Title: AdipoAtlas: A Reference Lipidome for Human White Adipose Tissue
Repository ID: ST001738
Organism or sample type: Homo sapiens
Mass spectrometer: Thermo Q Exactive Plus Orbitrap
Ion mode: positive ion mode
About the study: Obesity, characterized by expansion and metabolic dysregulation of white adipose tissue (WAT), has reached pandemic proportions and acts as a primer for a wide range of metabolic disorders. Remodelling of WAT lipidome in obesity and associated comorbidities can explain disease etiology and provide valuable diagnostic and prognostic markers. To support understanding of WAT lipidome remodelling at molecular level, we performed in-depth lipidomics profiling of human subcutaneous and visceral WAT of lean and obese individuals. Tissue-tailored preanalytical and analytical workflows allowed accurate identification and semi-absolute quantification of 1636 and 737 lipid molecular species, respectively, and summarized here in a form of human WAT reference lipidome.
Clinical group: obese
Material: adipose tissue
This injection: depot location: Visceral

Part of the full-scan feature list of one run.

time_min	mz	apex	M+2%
2.07	175.098	1.2e6	-
2.07	200.093	6.5e5	-
2.08	525.289	3.7e6	-
2.08	541.262	1.8e6	-
2.08	625.283	1.1e6	-
2.08	272.258	7.7e5	-
2.08	286.266	5.6e5	-
2.09	161.082	1.8e6	-
2.10	156.077	6.2e5	-
2.10	152.082	9.3e5	-
2.10	202.109	8.6e5	-
2.12	609.309	2.0e6	-
2.12	625.283	6.2e5	-
2.15	304.285	1.0e6	-
2.15	413.349	5.3e5	-
2.15	186.995	4.8e5	-
2.17	159.970	3.0e6	-
2.17	272.186	1.9e6	-
2.17	175.985	1.9e6	-
2.17	227.125	7.2e5	-
2.17	180.087	6.1e5	-
2.19	541.262	2.1e6	-
2.19	571.429	5.6e5	-
2.19	625.283	5.4e5	-
2.22	246.243	2.1e6	-
2.22	536.372	5.0e5	-
2.22	419.775	4.7e5	-
2.23	508.340	6.3e5	-
2.27	525.288	1.7e6	-
2.27	541.262	1.1e6	-
2.27	609.309	7.6e5	-
2.28	506.325	6.9e5	-
2.28	578.382	5.9e5	-
2.28	304.264	5.2e5	-
2.28	684.497	4.9e5	-
2.30	167.093	9.9e5	-
2.30	168.113	6.8e5	-
2.33	312.202	2.0e6	-
2.33	480.309	1.3e6	-
2.33	682.481	5.7e5	-
2.34	151.098	3.6e6	-
2.35	317.143	1.4e6	-
2.35	155.974	7.1e5	-
2.35	197.001	6.7e5	-
2.36	569.314	1.7e6	-
2.36	669.309	1.5e6	-
2.36	585.288	8.1e5	-
2.38	333.207	2.0e6	-
2.38	324.694	1.3e6	-
2.38	656.465	9.3e5	-
2.39	218.212	1.9e6	-
2.39	295.161	1.1e6	-
2.39	235.129	7.1e5	-
2.40	676.411	4.5e5	-
2.43	585.288	2.7e6	-
2.43	593.442	7.3e5	-
2.43	592.390	6.8e5	-
2.43	555.364	4.5e5	-
2.44	565.375	7.2e5	-
2.44	436.327	4.6e5	-
2.45	183.102	6.3e5	-
2.46	278.186	1.4e6	-
2.48	653.336	2.4e6	-
2.48	150.113	3.1e6	15
2.48	585.289	2.1e6	-
2.48	154.098	1.9e6	-
2.48	669.309	7.2e5	-
2.48	587.889	6.1e5	-
2.48	524.335	5.8e5	-
2.48	832.563	5.0e5	-
2.52	700.491	5.7e5	-
2.52	219.174	5.4e5	-
2.54	179.093	1.5e6	-
2.57	564.359	2.9e6	-
2.57	408.296	1.6e6	-
2.57	653.336	5.8e5	-
2.57	496.304	5.2e5	-
2.59	314.233	5.3e5	-
2.60	413.251	9.1e5	-
2.60	282.279	7.5e5	-
2.60	550.344	4.8e5	-
2.61	565.375	5.9e5	-
2.61	158.013	2.0e6	-
2.61	159.970	1.4e6	-
2.61	158.973	1.2e6	-
2.61	208.097	8.2e5	-
2.61	210.074	5.3e5	-
2.62	587.388	1.1e6	-
2.62	615.455	6.5e5	-
2.62	430.961	5.8e5	-
2.62	700.492	4.9e5	-
2.63	398.342	1.5e6	-
2.63	323.723	5.1e5	-
2.63	569.315	5.0e5	-
2.64	323.472	5.9e5	-
2.65	166.086	7.3e5	-
2.65	623.417	5.9e5	-
2.66	629.315	3.6e6	-
2.66	713.335	1.6e6	-
2.66	360.175	8.7e5	-
2.67	346.707	3.4e6	-
2.67	361.169	1.7e6	-
2.67	167.093	1.2e6	-
2.67	384.253	1.2e6	-
2.67	357.698	8.7e5	-
2.67	313.210	7.0e5	-
2.67	301.293	6.9e5	-
2.67	609.903	5.8e5	-
2.67	601.403	4.8e5	-
2.67	338.193	4.7e5	-
2.67	304.696	4.6e5	-
2.67	264.232	2.8e6	-
2.67	203.139	1.6e6	-
2.67	194.139	8.1e5	-
2.69	175.098	1.5e6	-
2.69	167.093	1.2e6	-
2.69	189.114	7.4e5	-
2.69	188.093	6.6e5	-
2.69	200.093	6.5e5	-
2.69	216.124	6.3e5	-
2.69	159.067	4.7e5	-
2.70	165.114	2.7e6	-
2.70	164.118	4.5e5	-
2.71	323.472	5.9e5	-
2.71	430.961	5.5e5	-
2.71	336.568	4.9e5	-
2.72	270.279	3.3e6	-
2.72	302.305	2.2e6	-
2.72	286.274	1.7e6	-
2.72	339.187	1.0e6	-
2.72	279.155	9.2e5	-
2.72	609.401	8.5e5	-
2.74	175.098	9.5e5	-
2.74	167.093	8.3e5	-
2.74	350.269	1.1e6	-
2.75	181.028	3.2e6	-
2.75	154.984	2.7e6	-
2.75	697.362	2.2e6	-
2.75	613.341	2.2e6	-
2.75	264.196	1.6e6	-
2.75	270.204	1.3e6	-
2.75	362.759	1.2e6	-
2.75	288.298	1.0e6	-
2.75	414.337	1.0e6	-
2.75	282.279	8.6e5	-
2.75	242.175	6.5e5	-
2.75	280.227	6.4e5	-
2.75	609.903	6.2e5	-
2.75	310.272	5.0e5	-
2.75	244.227	4.6e5	-
2.76	165.114	1.7e6	-
2.76	162.090	4.5e5	-
2.77	231.021	6.6e5	-
2.81	151.098	3.6e6	-
2.81	384.362	2.9e6	-
2.81	270.279	9.9e5	-
2.81	224.114	9.8e5	-
2.81	208.005	7.0e5	-
2.81	249.031	5.4e5	-
2.81	189.994	5.2e5	-
2.82	175.098	1.0e6	-
2.83	192.124	2.1e6	-
2.83	178.109	1.9e6	-
2.83	180.124	1.0e6	-
2.83	292.248	5.6e5	-
2.83	206.104	4.9e5	-
2.83	208.119	4.8e5	-
2.83	191.129	4.7e5	-
2.84	165.114	3.4e6	-
2.84	177.114	1.4e6	-
2.84	206.140	1.1e6	-
2.84	179.129	1.0e6	9
2.84	169.108	1.0e6	-
2.84	155.129	8.2e5	-
2.84	219.135	7.9e5	13
2.84	231.135	7.5e5	-
2.84	233.151	6.9e5	-
2.84	181.145	6.4e5	-
2.84	150.103	6.3e5	-
2.84	153.077	6.1e5	-
2.84	218.140	6.0e5	-
2.84	193.109	5.6e5	-
2.84	208.156	5.3e5	-
2.84	169.145	5.3e5	-
2.84	183.124	4.8e5	-
2.85	361.169	1.6e6	-
2.85	154.985	1.5e6	-
2.89	181.028	3.3e6	-
2.89	158.013	2.8e6	-
2.89	199.999	2.6e6	-
2.89	175.985	1.6e6	-
2.89	158.973	1.5e6	-
2.89	165.051	1.5e6	15
2.89	211.012	1.3e6	-
2.89	183.062	1.1e6	16
2.89	334.238	1.1e6	-
2.89	158.154	9.5e5	-
2.89	202.994	9.3e5	-
2.89	158.092	7.9e5	-
2.89	609.401	6.0e5	-
